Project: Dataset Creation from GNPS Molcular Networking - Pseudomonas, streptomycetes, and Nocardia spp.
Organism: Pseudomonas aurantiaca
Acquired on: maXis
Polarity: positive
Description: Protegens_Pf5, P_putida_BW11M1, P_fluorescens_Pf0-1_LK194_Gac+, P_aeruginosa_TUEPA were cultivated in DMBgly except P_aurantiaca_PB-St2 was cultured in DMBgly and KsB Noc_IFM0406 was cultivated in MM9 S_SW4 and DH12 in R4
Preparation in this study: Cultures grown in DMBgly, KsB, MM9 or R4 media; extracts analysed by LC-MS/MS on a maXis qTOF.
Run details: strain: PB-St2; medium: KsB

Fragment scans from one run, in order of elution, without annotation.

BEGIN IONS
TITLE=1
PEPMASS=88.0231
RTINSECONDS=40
70.0653 100
86.0587 10
78.9967 9
81.9371 6
70.9414 5
86.0958 3
68.0505 3
82.9790 3
57.9327 3
71.9291 3
60.9868 3
72.9985 3
85.9646 2
78.9843 2
END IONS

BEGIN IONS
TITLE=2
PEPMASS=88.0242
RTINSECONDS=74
70.0653 100
60.9873 23
71.9420 22
72.9378 20
78.9838 13
81.9370 13
84.9594 13
78.9975 12
80.9391 12
67.0401 11
65.9647 10
68.9437 8
55.9350 8
END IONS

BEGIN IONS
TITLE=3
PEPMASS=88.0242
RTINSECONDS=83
70.0656 100
72.9374 31
56.9649 25
55.9804 8
71.9288 7
69.0324 7
70.9809 6
82.0151 6
78.9843 6
81.9373 6
END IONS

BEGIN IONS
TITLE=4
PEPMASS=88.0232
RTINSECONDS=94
70.0648 100
72.9370 22
55.9341 20
70.9418 15
81.9366 8
85.0005 8
55.9820 7
84.9600 7
82.9809 6
68.9827 6
56.9656 6
71.9290 5
END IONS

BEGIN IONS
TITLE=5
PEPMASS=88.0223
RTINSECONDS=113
70.0652 100
72.9373 33
60.9863 16
56.9659 12
81.9388 11
84.9589 8
78.9846 6
82.0146 6
71.0689 5
END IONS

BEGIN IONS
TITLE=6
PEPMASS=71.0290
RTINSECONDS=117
71.0293 100
69.0458 74
46.7657 33
END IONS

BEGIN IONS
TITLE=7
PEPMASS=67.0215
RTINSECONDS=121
55.9340 100
56.9646 79
64.0039 20
58.9694 20
END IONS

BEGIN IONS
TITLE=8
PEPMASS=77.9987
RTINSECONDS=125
63.9979 100
72.9370 78
60.9861 40
66.0178 22
57.9342 21
65.9643 20
65.9927 18
64.0145 18
56.9421 17
70.9416 17
55.9335 16
73.0219 14
END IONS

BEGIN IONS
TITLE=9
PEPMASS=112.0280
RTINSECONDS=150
82.9806 100
56.9648 67
93.0207 25
84.0154 23
75.0101 14
86.9752 14
110.0599 10
66.0045 10
72.9369 10
56.9989 8
100.9917 6
98.9755 6
97.9687 6
83.0608 4
90.9484 4
70.9581 3
83.9844 2
95.0245 2
END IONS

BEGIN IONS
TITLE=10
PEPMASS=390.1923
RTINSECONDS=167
390.1930 100
237.1264 29
253.0336 27
257.0448 20
238.1335 16
84.9597 10
181.0980 9
239.0352 7
255.0301 7
149.0232 6
80.9482 6
235.0228 6
275.0548 5
250.1353 4
254.0351 4
155.0826 4
245.0939 3
241.0688 3
END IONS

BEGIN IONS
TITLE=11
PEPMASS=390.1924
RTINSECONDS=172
390.1936 100
237.1266 23
238.1339 12
257.0448 11
253.0333 9
149.0234 6
255.0836 5
239.0348 4
84.9600 4
241.0677 4
250.1352 4
239.1376 3
275.0568 3
195.1128 2
80.9480 2
223.0575 2
235.0240 2
255.0305 2
END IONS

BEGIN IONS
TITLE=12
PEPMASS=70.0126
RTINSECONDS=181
55.9350 100
53.9389 67
END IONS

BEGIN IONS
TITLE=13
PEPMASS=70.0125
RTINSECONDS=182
55.9352 100
56.9653 67
END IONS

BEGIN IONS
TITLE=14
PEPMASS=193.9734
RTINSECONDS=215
70.0650 100
98.0598 41
58.9600 19
155.0811 13
84.9592 12
90.9475 9
91.0534 9
71.0678 8
156.9750 7
72.0802 7
67.0211 7
118.9423 6
110.0079 6
66.0188 6
55.9356 6
135.9437 5
164.9874 4
178.9209 4
END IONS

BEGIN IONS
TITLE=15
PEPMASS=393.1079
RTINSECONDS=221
257.0451 100
239.0343 42
84.9598 41
275.0556 29
258.0476 8
211.0392 8
193.0288 8
241.0647 7
229.0503 7
239.0647 6
240.0377 4
261.0666 4
247.0604 3
259.0481 2
155.0821 2
276.0596 2
243.0567 2
207.0747 2
END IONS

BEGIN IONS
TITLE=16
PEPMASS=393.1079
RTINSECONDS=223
257.0450 100
239.0346 41
84.9599 38
275.0557 29
258.0484 10
229.0504 7
211.0397 7
193.0291 6
241.0661 5
240.0382 4
261.0663 3
276.0586 3
247.0608 3
239.0645 3
243.0556 2
155.0822 2
259.0487 2
259.0778 1
END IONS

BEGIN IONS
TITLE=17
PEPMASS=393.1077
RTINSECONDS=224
257.0451 100
239.0343 41
84.9599 40
275.0555 26
258.0482 9
193.0285 8
229.0504 8
211.0389 7
240.0368 4
261.0670 3
241.0664 3
276.0591 3
247.0608 2
243.0567 2
155.0819 2
239.0643 2
237.0305 2
259.0492 1
END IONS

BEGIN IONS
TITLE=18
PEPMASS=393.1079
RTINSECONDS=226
257.0451 100
84.9598 41
239.0344 40
275.0555 30
258.0484 9
229.0504 8
211.0394 7
193.0292 6
240.0377 3
241.0668 3
261.0666 3
276.0588 3
247.0606 2
155.0816 2
223.0567 2
243.0558 2
149.0235 2
259.0499 1
END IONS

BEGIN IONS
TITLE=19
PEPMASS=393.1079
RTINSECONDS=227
257.0450 100
84.9599 43
239.0344 42
275.0556 30
258.0479 10
211.0391 8
193.0289 7
229.0504 6
240.0383 4
241.0676 4
247.0606 3
276.0591 3
259.0479 2
243.0570 2
261.0382 2
259.0795 2
223.0565 1
261.0680 1
END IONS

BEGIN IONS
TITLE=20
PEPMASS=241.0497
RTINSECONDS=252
181.0976 100
84.9598 12
125.0714 11
127.0503 4
70.0653 4
231.0659 4
213.0555 3
195.0449 2
86.0603 1
153.1033 1
84.0447 1
END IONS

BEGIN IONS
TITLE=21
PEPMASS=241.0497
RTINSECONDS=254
181.0974 100
84.9599 16
125.0712 13
231.0658 5
70.0646 4
127.0500 3
153.1035 3
86.0602 2
213.0556 2
84.0445 2
84.0812 1
151.0868 1
195.0473 1
153.0653 1
END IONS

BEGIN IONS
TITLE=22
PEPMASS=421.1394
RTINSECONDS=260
271.0608 100
289.0714 36
253.0506 33
84.9600 21
272.0645 10
243.0669 9
225.0554 8
207.0443 6
255.0835 5
290.0750 4
269.0948 4
261.0758 4
227.0347 4
209.0224 3
254.0535 3
303.0690 3
261.0336 3
273.0935 3
END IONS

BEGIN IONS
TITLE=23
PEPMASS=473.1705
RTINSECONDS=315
297.0766 100
315.0869 33
279.0660 28
298.0802 12
195.1133 10
84.9601 8
277.1190 7
301.0973 6
316.0906 5
299.0798 4
281.0984 3
283.0733 3
283.1054 3
283.0872 3
280.0707 3
278.1231 2
299.1089 2
196.1171 1
END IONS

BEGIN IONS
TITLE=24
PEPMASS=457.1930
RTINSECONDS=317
281.0988 100
299.1095 31
263.0885 26
282.1012 24
195.1134 18
283.0976 16
300.1110 9
261.1237 8
271.1149 6
264.0902 6
301.1077 5
235.0933 4
219.0989 4
265.0872 4
253.1040 4
457.1933 3
454.1942 3
262.1277 3
END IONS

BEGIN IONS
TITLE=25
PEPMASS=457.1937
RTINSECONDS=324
281.0991 100
299.1094 33
282.1011 24
263.0881 23
283.0976 17
195.1136 11
300.1121 8
261.1237 7
271.1152 7
301.1077 6
219.0991 5
264.0908 5
253.1046 5
235.0928 4
457.1934 3
265.0876 2
454.1921 2
262.1280 2
END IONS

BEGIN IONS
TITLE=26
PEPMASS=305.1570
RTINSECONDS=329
305.1575 100
195.1132 74
281.0993 46
271.1149 23
299.1086 19
282.1010 16
235.0934 10
253.1033 10
263.0880 10
219.1000 9
283.0986 7
263.2035 5
272.1169 5
70.0652 5
263.9045 4
303.0937 4
300.1117 4
301.1057 4
END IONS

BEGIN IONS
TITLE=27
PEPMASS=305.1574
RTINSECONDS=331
305.1574 100
195.1132 50
281.0991 27
271.1148 13
299.1100 10
282.1014 9
253.1036 6
219.0985 6
235.0924 4
263.9063 4
303.0927 3
263.2043 3
300.1107 3
273.1109 3
197.1294 3
283.0953 3
196.1170 3
285.0825 3
END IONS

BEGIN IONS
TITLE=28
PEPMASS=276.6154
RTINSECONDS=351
200.0762 100
191.0708 62
210.0442 19
228.0545 18
246.0660 11
213.9230 6
169.0758 6
197.1292 6
71.0494 4
239.0704 4
201.0783 3
154.0865 3
257.0822 3
194.0789 3
229.0583 3
259.1035 3
234.0726 3
195.9132 2
END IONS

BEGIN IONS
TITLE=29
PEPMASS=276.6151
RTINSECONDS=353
200.0761 100
191.0708 66
228.0551 17
210.0443 14
246.0657 10
169.0765 7
71.0491 5
201.0787 5
197.1293 4
239.0710 4
194.0794 3
257.0820 3
234.0716 3
154.0869 2
202.0742 2
192.0720 2
269.1079 2
259.1040 2
END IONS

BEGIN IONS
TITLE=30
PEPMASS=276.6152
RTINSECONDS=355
200.0762 100
191.0709 66
210.0442 14
228.0547 12
246.0666 6
169.0759 5
71.0492 4
201.0790 4
239.0712 3
192.0737 3
257.0816 2
154.0866 2
275.1088 2
194.0794 2
259.1045 2
211.0479 2
202.0734 2
234.0725 2
END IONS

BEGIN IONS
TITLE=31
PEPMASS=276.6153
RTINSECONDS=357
200.0761 100
191.0709 66
210.0446 12
228.0545 10
246.0663 5
201.0783 4
71.0491 4
169.0755 3
202.0733 2
154.0868 2
192.0734 2
239.0712 2
275.1088 2
257.0820 2
194.0793 2
234.0720 1
259.1032 1
178.0810 1
END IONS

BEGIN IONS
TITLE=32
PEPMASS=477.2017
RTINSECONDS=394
249.1216 100
299.0920 91
317.1024 44
281.0816 29
250.1248 18
271.0975 17
283.1079 15
300.0957 14
212.0410 12
84.9599 12
227.1391 11
253.0865 10
289.1081 8
235.0757 8
230.0511 8
238.1053 7
318.1052 6
197.1292 6
END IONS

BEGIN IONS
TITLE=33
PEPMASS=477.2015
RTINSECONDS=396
249.1217 100
299.0923 89
317.1027 42
281.0817 23
250.1248 18
212.0409 15
271.0971 14
300.0951 12
84.9599 11
253.0867 9
230.0514 9
283.1127 8
227.1392 7
235.0759 7
238.1060 6
289.1072 6
318.1060 5
197.1288 5
END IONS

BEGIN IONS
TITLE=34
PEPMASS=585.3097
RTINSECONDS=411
368.1844 100
227.1396 89
362.1881 42
368.6863 39
359.1791 37
509.2289 33
491.2183 17
362.6894 16
359.6808 15
228.1431 11
369.1875 10
510.2322 9
497.2364 8
264.1237 7
515.2469 6
265.0861 5
283.0967 5
492.2225 4
END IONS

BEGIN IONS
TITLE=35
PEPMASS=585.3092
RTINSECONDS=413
368.1845 100
227.1395 51
362.1879 47
368.6861 41
359.1794 26
509.2292 18
362.6896 18
359.6812 11
369.1873 11
491.2184 9
228.1429 6
515.2469 6
497.2359 6
264.1237 5
361.1900 5
363.1906 4
510.2321 4
265.0869 3
END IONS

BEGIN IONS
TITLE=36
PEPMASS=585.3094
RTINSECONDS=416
368.1845 100
362.1878 49
368.6862 39
227.1396 37
359.1792 19
362.6896 18
509.2295 12
369.1875 10
359.6807 8
515.2466 6
361.1897 5
491.2186 5
228.1428 5
497.2359 4
363.1909 4
264.1240 4
510.2325 3
370.1815 3
END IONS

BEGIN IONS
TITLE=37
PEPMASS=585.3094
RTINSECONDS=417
368.1845 100
362.1881 47
368.6862 42
227.1395 37
359.1793 19
362.6896 18
509.2293 14
369.1873 11
359.6810 9
515.2465 5
491.2184 5
228.1428 5
264.1237 5
361.1900 4
497.2360 4
363.1913 4
510.2325 3
357.0889 3
END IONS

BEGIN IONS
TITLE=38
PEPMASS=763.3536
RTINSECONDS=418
329.1025 100
347.1129 43
311.0918 36
330.1063 13
537.2236 13
348.1165 7
515.2471 5
312.0953 5
335.1197 5
538.2296 4
543.2420 3
555.2352 3
335.0460 3
509.2302 2
331.1078 2
543.1682 2
333.0953 2
227.1392 2
END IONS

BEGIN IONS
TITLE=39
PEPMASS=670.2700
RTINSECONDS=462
280.0975 100
261.1238 43
413.1649 16
583.2154 16
413.6666 9
262.1273 8
281.1001 8
565.2051 8
584.2193 5
282.0939 3
413.2675 2
566.2070 2
414.1671 2
410.1553 2
412.1676 2
317.0827 1
299.0697 1
233.1291 1
END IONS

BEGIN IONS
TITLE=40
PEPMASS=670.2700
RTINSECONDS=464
280.0976 100
261.1239 32
413.1646 22
583.2160 12
413.6669 9
281.1002 7
565.2049 6
262.1270 4
584.2177 4
414.1668 3
282.0944 2
566.2076 2
412.1654 2
413.2670 2
410.1567 1
END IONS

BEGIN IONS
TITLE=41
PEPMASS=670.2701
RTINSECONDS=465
280.0976 100
413.1646 28
261.1239 28
413.6663 13
583.2161 13
281.1005 6
565.2060 4
262.1271 4
584.2186 4
414.1680 3
282.0951 2
412.1664 2
410.1566 1
413.2665 1
566.2078 1
412.6684 1
END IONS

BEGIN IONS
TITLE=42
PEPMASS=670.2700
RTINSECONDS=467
280.0975 100
413.1648 32
261.1240 28
413.6662 15
583.2156 13
281.1005 7
262.1272 5
414.1679 4
584.2190 4
565.2044 3
412.1664 3
282.0951 2
410.1550 1
412.6689 1
566.2067 1
413.2664 1
299.0710 1
END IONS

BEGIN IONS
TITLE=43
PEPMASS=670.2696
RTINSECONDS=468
280.0975 100
413.1647 32
261.1239 31
583.2154 15
413.6665 15
281.1006 8
262.1272 5
584.2184 5
414.1672 4
565.2050 4
282.0937 3
412.1667 3
413.2679 1
299.0711 1
566.2084 1
410.1561 1
END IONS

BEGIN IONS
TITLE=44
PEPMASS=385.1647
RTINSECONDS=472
317.0811 100
335.0916 51
345.0759 42
261.1233 39
299.0710 39
280.0974 22
211.1443 16
318.0847 15
329.0996 12
363.0869 12
336.0949 8
262.1276 5
346.0791 5
217.1335 5
347.1097 4
212.1475 4
313.1068 4
300.0747 4
END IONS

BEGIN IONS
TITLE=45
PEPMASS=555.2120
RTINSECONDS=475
317.0815 100
345.0764 79
300.1349 74
335.0921 63
282.1247 50
299.0717 39
363.0866 22
318.0845 17
346.0788 10
261.1239 10
336.0957 10
329.0989 9
300.0747 7
254.1297 5
211.1450 5
155.0817 4
265.1171 3
347.1088 3
END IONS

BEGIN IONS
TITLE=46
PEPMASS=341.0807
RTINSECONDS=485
190.0180 100
208.0285 78
226.0393 71
110.0599 34
194.0792 16
191.0214 14
152.0712 14
224.0008 10
327.0925 9
192.1005 7
56.9647 7
227.0435 7
209.0286 7
222.9928 7
317.0803 6
248.0767 6
282.9587 5
273.0897 5
END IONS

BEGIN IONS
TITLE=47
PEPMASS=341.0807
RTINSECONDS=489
190.0180 100
208.0287 76
226.0392 73
110.0600 23
224.0011 21
192.1005 19
194.0793 14
327.0919 12
56.9644 12
152.0705 11
191.0210 8
209.0309 8
227.0431 7
208.0073 7
300.9691 6
209.1285 6
325.1022 5
214.0450 5
END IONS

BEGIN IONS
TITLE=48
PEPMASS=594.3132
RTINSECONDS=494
402.1881 100
403.1906 32
384.1775 20
404.1876 18
385.1803 6
211.1450 4
405.1909 4
386.1783 3
341.0819 2
89.0598 2
190.0180 2
287.1448 1
208.0293 1
359.0923 1
END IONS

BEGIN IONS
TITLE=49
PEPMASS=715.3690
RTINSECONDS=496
313.1076 100
295.0970 40
331.1182 38
314.1109 15
505.2347 14
296.1006 6
332.1216 6
506.2387 4
315.1120 2
477.2395 2
523.2447 2
317.1013 2
415.1217 2
433.1300 1
483.2562 1
319.1251 1
249.0917 1
511.2525 1
END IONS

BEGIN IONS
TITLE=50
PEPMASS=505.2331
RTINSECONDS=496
313.1076 100
331.1184 36
295.0969 26
314.1111 14
285.1125 13
211.1448 8
267.1023 7
303.1234 6
249.0917 6
84.9599 6
300.1346 5
332.1214 5
296.1001 4
282.1245 4
297.1292 3
317.1287 3
402.1886 2
315.1126 2
END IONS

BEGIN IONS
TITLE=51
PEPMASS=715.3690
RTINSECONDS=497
313.1075 100
295.0971 51
331.1181 35
505.2346 17
314.1109 14
296.1004 7
332.1216 5
506.2380 5
315.1116 2
477.2394 2
523.2443 2
317.1008 2
483.2561 1
319.1248 1
511.2529 1
267.1020 1
249.0916 1
507.2401 1
END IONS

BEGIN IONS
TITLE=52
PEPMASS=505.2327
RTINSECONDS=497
313.1076 100
331.1180 40
295.0971 30
314.1109 14
285.1130 11
267.1026 8
84.9598 8
249.0914 7
211.1444 7
303.1233 6
297.1300 5
332.1216 5
296.1004 4
300.1353 3
317.1298 3
282.1245 3
315.1121 2
315.1396 2
END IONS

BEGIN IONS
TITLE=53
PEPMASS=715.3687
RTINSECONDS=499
313.1077 100
295.0972 60
331.1183 33
505.2346 18
314.1110 15
296.1004 9
506.2381 5
332.1216 5
477.2390 3
315.1116 2
523.2453 2
317.1006 2
483.2563 2
249.0918 1
511.2516 1
267.1024 1
319.1251 1
507.2399 1
END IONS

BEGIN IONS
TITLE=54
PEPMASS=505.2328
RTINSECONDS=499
313.1077 100
331.1184 39
295.0971 29
314.1107 14
285.1131 12
267.1022 9
249.0916 8
84.9596 7
303.1233 6
211.1445 6
332.1208 6
296.1000 5
297.1302 4
317.1293 3
315.1407 3
300.1348 3
315.1109 3
282.1238 2
END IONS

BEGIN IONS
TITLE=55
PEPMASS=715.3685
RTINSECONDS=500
313.1075 100
295.0970 62
331.1182 33
505.2342 18
314.1110 15
296.1002 9
506.2382 5
332.1214 4
477.2393 3
523.2445 2
315.1121 2
483.2569 2
317.1004 2
511.2519 2
267.1025 2
319.1257 1
249.0918 1
299.0896 1
END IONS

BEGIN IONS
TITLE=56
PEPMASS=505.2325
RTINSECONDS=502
313.1074 100
331.1182 40
295.0968 26
314.1108 14
285.1127 13
267.1019 9
303.1236 7
332.1215 7
84.9597 7
249.0915 6
211.1445 5
297.1302 5
296.0997 4
317.1295 3
315.1409 3
315.1121 2
279.1192 2
317.1001 2
END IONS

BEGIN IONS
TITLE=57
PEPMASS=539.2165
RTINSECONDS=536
329.0814 100
301.0867 73
283.0758 37
319.0972 30
253.9990 28
347.0918 27
330.0847 18
282.0665 13
302.0900 13
245.1296 10
299.1003 8
211.1445 7
284.0796 7
320.1003 5
264.0555 5
267.0068 5
348.0951 5
310.0612 5
END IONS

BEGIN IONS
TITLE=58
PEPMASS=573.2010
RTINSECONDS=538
329.0809 100
301.0860 45
283.0762 26
345.0537 22
347.0920 21
319.0974 19
311.0692 18
300.0550 18
330.0844 17
211.1443 9
344.0450 8
317.0586 8
274.1245 7
245.1294 7
253.9996 7
435.1310 7
265.1181 7
302.0895 7
END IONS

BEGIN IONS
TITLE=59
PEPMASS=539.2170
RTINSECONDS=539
329.0813 100
301.0865 73
283.0754 32
319.0971 28
347.0922 27
330.0849 18
253.9988 15
302.0903 13
282.0662 8
245.1290 6
299.1008 6
348.0950 5
284.0800 5
211.1443 5
313.1057 5
264.0562 5
320.1011 4
449.1505 4
END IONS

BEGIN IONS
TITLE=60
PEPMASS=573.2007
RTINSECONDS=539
329.0807 100
301.0865 50
283.0763 25
347.0924 24
345.0532 22
319.0966 22
330.0840 17
300.0553 17
311.0692 14
211.1449 11
344.0463 10
253.9989 10
317.0584 9
245.1288 9
435.1337 7
265.1195 7
201.1152 6
302.0894 6
END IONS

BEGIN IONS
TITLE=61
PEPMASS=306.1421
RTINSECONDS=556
304.1338 100
306.1431 50
130.0655 8
266.1507 4
137.0681 3
263.9058 2
260.1742 2
194.0919 2
77.0063 2
263.2031 2
229.0484 1
70.0651 1
131.0027 1
273.1313 1
301.1241 1
END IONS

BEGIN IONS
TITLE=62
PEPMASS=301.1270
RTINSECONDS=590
191.0432 100
84.0808 15
192.0460 10
274.1175 10
232.0285 4
250.0405 4
245.1294 4
284.1404 3
301.1265 3
283.0753 2
86.0967 2
214.0173 2
299.1747 2
291.0680 2
225.0680 2
193.0481 2
120.0808 2
267.1117 2
END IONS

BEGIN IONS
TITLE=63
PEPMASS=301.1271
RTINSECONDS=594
191.0432 100
84.0810 16
192.0461 12
250.0388 8
274.1165 6
232.0292 6
214.0186 5
301.1263 3
130.0651 2
268.0484 2
146.0606 1
188.0384 1
84.9597 1
158.0626 1
193.0482 1
197.0901 1
70.0647 1
215.0219 1
END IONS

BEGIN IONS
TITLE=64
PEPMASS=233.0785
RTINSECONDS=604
193.0849 100
194.0925 14
165.0907 8
165.0660 8
99.9875 8
91.0543 7
137.0708 7
179.1189 6
125.0707 3
58.9601 3
171.0804 3
134.0601 2
129.0710 2
85.0648 2
208.1460 2
84.9603 2
153.0701 2
199.0744 2
END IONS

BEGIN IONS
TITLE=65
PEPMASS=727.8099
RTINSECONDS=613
284.1397 100
303.1134 96
629.2474 24
611.2367 21
285.1433 18
130.0655 11
630.2501 9
352.1143 9
612.2382 7
304.1155 6
340.0970 6
322.0870 5
605.2186 4
305.1098 4
353.1161 3
609.2428 3
500.1903 2
482.1811 2
END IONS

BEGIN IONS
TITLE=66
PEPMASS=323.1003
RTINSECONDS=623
323.1008 100
130.0653 27
222.0304 25
70.0654 23
155.0818 19
321.1639 18
129.0700 14
71.0872 14
131.0676 14
249.0413 13
67.0539 13
131.0007 13
299.0894 12
207.0546 12
253.0880 12
84.9597 12
95.0839 12
251.0396 11
END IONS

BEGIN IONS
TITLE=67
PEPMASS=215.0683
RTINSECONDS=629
213.0661 100
84.9598 33
185.0715 19
131.0016 9
130.0664 9
141.0690 8
169.0677 6
195.0926 6
215.0707 6
72.0817 5
140.1427 5
125.9855 5
86.0967 5
102.9703 4
131.0495 4
186.0728 4
213.1027 4
98.9755 3
END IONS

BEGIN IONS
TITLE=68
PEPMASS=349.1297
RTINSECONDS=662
264.1138 100
349.1302 21
321.1354 20
265.1174 17
276.1139 15
277.1454 13
234.1030 10
275.0821 6
322.1385 5
305.1407 4
277.1168 3
289.1210 3
288.1137 3
278.1481 3
248.1190 3
304.1085 3
275.1066 2
263.0825 2
END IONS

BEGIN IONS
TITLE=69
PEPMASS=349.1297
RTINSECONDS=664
264.1137 100
349.1300 21
321.1355 20
265.1171 19
276.1137 17
277.1456 14
234.1030 11
275.0820 6
322.1385 5
277.1172 4
305.1402 4
275.1057 3
288.1136 3
278.1484 3
304.1086 3
248.1193 2
289.1205 2
263.0818 2
END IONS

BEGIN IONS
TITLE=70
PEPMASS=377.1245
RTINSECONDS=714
359.1145 100
377.1251 49
274.0981 32
360.1174 23
331.1194 8
292.1086 8
233.0721 7
303.1248 6
275.1021 6
314.0929 5
209.0715 4
246.1017 4
361.1189 3
245.0712 3
286.0993 3
332.1240 2
344.1293 2
293.1125 2
END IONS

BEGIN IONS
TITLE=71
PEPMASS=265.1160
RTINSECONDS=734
249.0666 100
221.0479 22
250.0678 21
207.0141 14
221.0714 12
91.0539 12
193.0768 10
244.9878 8
203.0390 7
223.0860 7
265.1178 6
222.0695 5
121.0849 4
208.0189 4
195.0930 4
120.0809 4
223.0531 4
207.0557 3
END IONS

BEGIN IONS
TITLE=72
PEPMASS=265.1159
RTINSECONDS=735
249.0663 100
207.0134 15
265.1167 15
250.0668 14
244.9879 13
221.0710 12
203.0386 9
221.0491 8
193.0776 8
91.0539 7
222.0667 4
205.0401 3
95.0852 3
179.0591 3
208.0217 3
129.0696 3
223.0827 2
190.1503 2
END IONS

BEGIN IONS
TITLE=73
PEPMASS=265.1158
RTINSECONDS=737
249.0665 100
265.1164 32
244.9886 29
221.0716 24
207.0128 22
250.0673 21
91.0544 18
203.0402 11
222.0687 9
221.0487 9
193.0757 8
208.0206 7
205.0399 6
179.0618 6
205.0747 5
141.0695 5
185.0726 4
245.9900 4
END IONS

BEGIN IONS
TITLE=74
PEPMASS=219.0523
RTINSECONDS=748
159.0561 100
131.0602 14
84.0096 13
160.0595 10
177.0676 9
102.0196 9
131.0018 9
149.0121 8
129.0684 7
169.9935 6
200.1076 5
205.0308 4
206.0147 4
79.0553 4
84.9595 4
57.0693 4
104.0500 4
187.0228 4
END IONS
